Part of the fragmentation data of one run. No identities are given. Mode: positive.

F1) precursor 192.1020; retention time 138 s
107.078 28
108.087 74
114.973 22
121.072 33
126.951 24
134.062 60
134.101 31
135.047 27
145.080 22
147.044 22
149.085 50
150.090 100
152.101 21
153.026 30
164.040 23
181.076 28

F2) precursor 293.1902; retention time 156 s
95.086 4
101.028 3
102.098 14
123.121 35
124.128 6
128.109 4
145.052 19
161.049 3
184.171 6
189.127 4
202.110 100
203.111 6
204.114 5
228.123 7
235.090 5
238.115 5
266.922 4
284.188 4

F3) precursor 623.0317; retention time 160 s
125.996 4
289.944 7
290.928 4
291.939 4
331.954 12
333.950 4
351.960 10
353.955 5
373.963 4
393.970 24
395.967 5
413.977 14
415.973 13
455.987 18
457.984 6
475.994 21
477.989 39
478.990 4
540.006 100
541.009 12
558.016 34
623.033 94

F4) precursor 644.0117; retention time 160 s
174.076 7
195.122 7
222.921 7
290.032 8
394.962 6
431.935 9
455.993 12
457.984 9
477.981 6
518.001 11
521.999 8
538.022 8
540.005 14
562.006 7
582.024 9
602.027 100
602.938 6
604.017 7
617.955 6
622.041 6
641.020 6
644.015 86

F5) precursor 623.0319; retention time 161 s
269.937 4
287.948 4
289.943 6
329.959 4
331.954 11
333.949 4
351.960 9
353.955 5
373.964 4
393.970 22
395.967 4
413.976 15
415.972 15
455.987 21
457.981 6
475.994 25
477.989 39
478.988 6
540.006 100
541.011 12
558.016 35
623.033 93

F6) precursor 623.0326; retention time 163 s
287.947 4
289.945 8
290.927 5
329.957 4
331.953 11
333.950 4
351.959 8
353.954 4
373.963 4
393.970 23
395.968 4
413.976 16
415.972 14
455.986 22
457.981 6
475.992 23
477.988 39
478.987 5
540.006 100
541.008 13
558.017 34
623.033 100

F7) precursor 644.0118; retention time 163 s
116.081 8
231.099 6
310.911 8
361.106 6
371.001 6
371.964 8
453.987 6
455.996 7
520.019 9
521.990 8
538.014 10
562.017 6
582.022 10
583.024 6
602.025 100
603.026 21
635.960 6
637.970 11
638.985 6
639.989 6
641.509 9
644.012 74

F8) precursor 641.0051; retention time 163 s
124.001 3
190.059 4
213.132 3
264.061 4
280.979 3
441.098 3
477.983 3
520.004 3
530.946 4
538.062 4
539.996 7
540.991 3
553.219 4
581.966 3
582.019 6
597.949 3
601.932 8
602.024 100
603.028 11
622.030 6
637.980 6
640.999 8

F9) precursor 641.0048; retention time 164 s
120.977 4
314.160 4
331.219 5
393.970 4
405.013 3
470.944 3
477.976 4
479.966 3
483.189 4
518.013 3
540.007 7
555.181 3
561.973 5
582.012 8
583.026 6
602.020 100
602.315 4
602.988 6
603.026 12
622.045 3
637.977 6
640.997 18

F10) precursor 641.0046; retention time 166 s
279.980 5
300.991 4
310.995 5
414.248 6
422.055 4
433.879 4
456.051 5
457.972 5
473.207 4
475.084 5
481.205 5
520.002 4
521.998 5
562.003 6
567.190 4
582.026 11
583.009 5
601.940 7
602.020 100
603.024 18
622.022 4
640.997 11

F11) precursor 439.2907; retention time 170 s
100.974 5
116.077 7
129.089 5
181.094 6
189.056 6
190.965 5
199.184 18
201.055 5
213.125 100
214.127 24
229.151 6
258.123 6
265.888 6
267.079 7
279.985 6
307.087 6
341.140 5
347.187 7
355.203 5
384.799 5
387.183 6
437.245 8

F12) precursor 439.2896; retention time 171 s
116.073 23
150.052 5
151.982 5
185.056 6
186.104 6
187.134 5
198.193 7
199.185 11
213.125 100
214.127 24
215.125 6
223.090 4
233.084 4
247.095 4
285.170 5
295.008 4
331.187 4
332.217 6
336.111 4
378.865 5
395.407 6
437.236 20

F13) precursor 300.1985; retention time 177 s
102.097 64
103.104 5
116.052 7
123.119 18
126.058 6
143.093 6
145.051 11
159.068 16
171.113 6
193.140 12
202.109 100
203.116 10
204.119 8
216.125 93
217.131 12
218.128 5
228.125 11
239.091 31
241.122 5
242.139 13
245.148 21
300.200 7

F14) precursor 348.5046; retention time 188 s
115.041 12
120.080 5
142.128 6
143.095 8
145.051 17
146.057 6
159.068 19
202.109 100
203.063 6
203.109 14
204.115 6
216.124 22
228.113 5
229.127 11
229.951 6
245.150 10
247.936 7
250.154 9
281.906 7
301.012 6
302.171 6
324.227 6

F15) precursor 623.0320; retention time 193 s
287.948 4
289.942 7
290.930 5
291.938 5
329.959 5
331.953 11
351.962 9
353.955 5
373.962 5
393.970 25
413.977 15
415.973 14
455.987 19
457.982 6
475.993 23
477.989 41
478.990 5
540.006 100
541.008 13
558.016 33
559.020 5
623.032 92

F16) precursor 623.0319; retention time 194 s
287.948 4
289.943 7
290.928 4
291.942 4
329.957 4
331.952 12
351.959 8
353.953 5
373.964 5
393.970 22
395.966 4
413.977 15
415.971 14
455.987 19
457.984 6
475.992 25
477.989 38
478.989 4
540.006 100
541.008 11
558.017 33
623.033 97

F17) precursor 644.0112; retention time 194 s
125.997 8
212.921 7
268.053 12
271.979 7
287.106 7
308.269 7
329.959 8
371.978 7
390.192 8
393.979 8
407.106 8
498.091 7
501.977 8
518.005 8
540.004 8
577.242 8
582.036 7
601.968 11
602.021 49
603.018 7
641.533 7
644.008 100

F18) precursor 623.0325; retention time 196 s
269.940 4
287.948 5
289.943 6
290.927 4
331.953 12
351.960 9
353.955 5
373.964 4
393.971 23
395.966 4
413.977 16
415.972 15
455.987 20
457.982 6
475.993 24
477.989 42
478.988 5
540.006 100
541.010 12
558.016 35
559.019 4
623.033 98

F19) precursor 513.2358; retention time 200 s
197.050 9
207.092 9
215.059 16
233.071 100
234.074 7
251.080 34
252.082 3
355.142 22
356.143 4
373.151 24

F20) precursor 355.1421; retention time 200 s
179.061 4
187.066 4
189.081 11
190.084 6
197.051 8
205.075 5
207.091 38
208.093 3
215.059 21
233.020 5
233.070 100
234.073 5
251.081 27

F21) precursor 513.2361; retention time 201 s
197.053 6
207.095 4
215.061 15
233.070 100
234.073 8
251.081 30
256.083 6
355.140 16
356.142 5
373.153 18
374.153 3

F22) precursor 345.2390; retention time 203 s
102.094 6
103.060 4
113.074 4
114.132 100
115.135 18
116.073 4
120.086 19
142.090 8
175.120 17
185.102 11
214.087 4
231.036 4
233.168 35
234.175 6
237.144 4
242.178 4
261.163 11
265.057 4
267.006 4
271.178 8
289.199 5
329.171 4

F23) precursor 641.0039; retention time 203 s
199.182 4
243.068 4
316.936 4
349.989 4
367.939 5
397.223 3
429.936 4
436.123 3
457.009 4
457.191 3
478.010 4
479.992 4
497.013 4
540.012 4
582.015 13
586.188 3
594.096 3
602.023 100
603.027 10
632.013 3
637.978 4
641.008 8

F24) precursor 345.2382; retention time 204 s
114.132 100
115.137 7
120.085 14
175.121 13
185.102 15
233.165 23
234.172 4
261.163 6
271.173 7
288.198 4

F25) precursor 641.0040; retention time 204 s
184.173 6
203.066 5
279.181 5
294.937 4
323.820 5
331.955 5
343.168 5
355.149 4
417.017 5
417.986 5
466.908 5
473.102 5
491.010 6
517.983 5
562.057 5
582.011 16
601.928 5
602.022 100
603.028 21
604.019 5
635.976 7
641.004 12

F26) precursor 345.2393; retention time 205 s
114.101 3
114.132 100
115.134 7
120.084 7
175.122 23
185.103 7
233.164 21
261.166 4
271.178 4
288.202 6

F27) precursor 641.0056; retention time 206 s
176.093 5
203.067 7
213.155 5
285.171 4
331.948 6
383.131 4
391.965 4
435.322 7
479.199 4
518.018 5
540.004 6
541.986 4
562.017 7
582.008 6
582.065 5
600.105 6
602.023 100
603.019 13
604.026 8
618.133 5
619.947 4
641.006 25

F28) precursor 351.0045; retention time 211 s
100.117 42
101.124 6
114.132 57
115.132 6
120.086 22
128.113 6
128.148 8
132.084 10
133.080 5
158.092 13
175.115 23
185.109 13
192.103 100
193.108 17
233.170 14
234.166 6
241.195 7
253.166 8
261.161 9
275.159 5
302.221 16
347.191 7

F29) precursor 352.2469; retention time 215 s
100.117 35
101.121 5
114.133 100
115.135 9
120.085 24
156.105 4
175.121 20
185.104 8
233.166 27
234.168 4
261.168 4
302.216 8

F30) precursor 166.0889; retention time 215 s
107.073 9
109.107 4
120.081 4
122.098 4
124.091 9
125.087 4
134.062 33
150.059 65
151.065 100
152.060 13
152.083 5
153.073 4
166.091 12

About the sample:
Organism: Trachymyrmex septentrionalis
Acquired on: impact
Sample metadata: material: ant; treatment: Trichoderma sp. JKS1921; extract: dichloromethane-methanol 2:1
Title: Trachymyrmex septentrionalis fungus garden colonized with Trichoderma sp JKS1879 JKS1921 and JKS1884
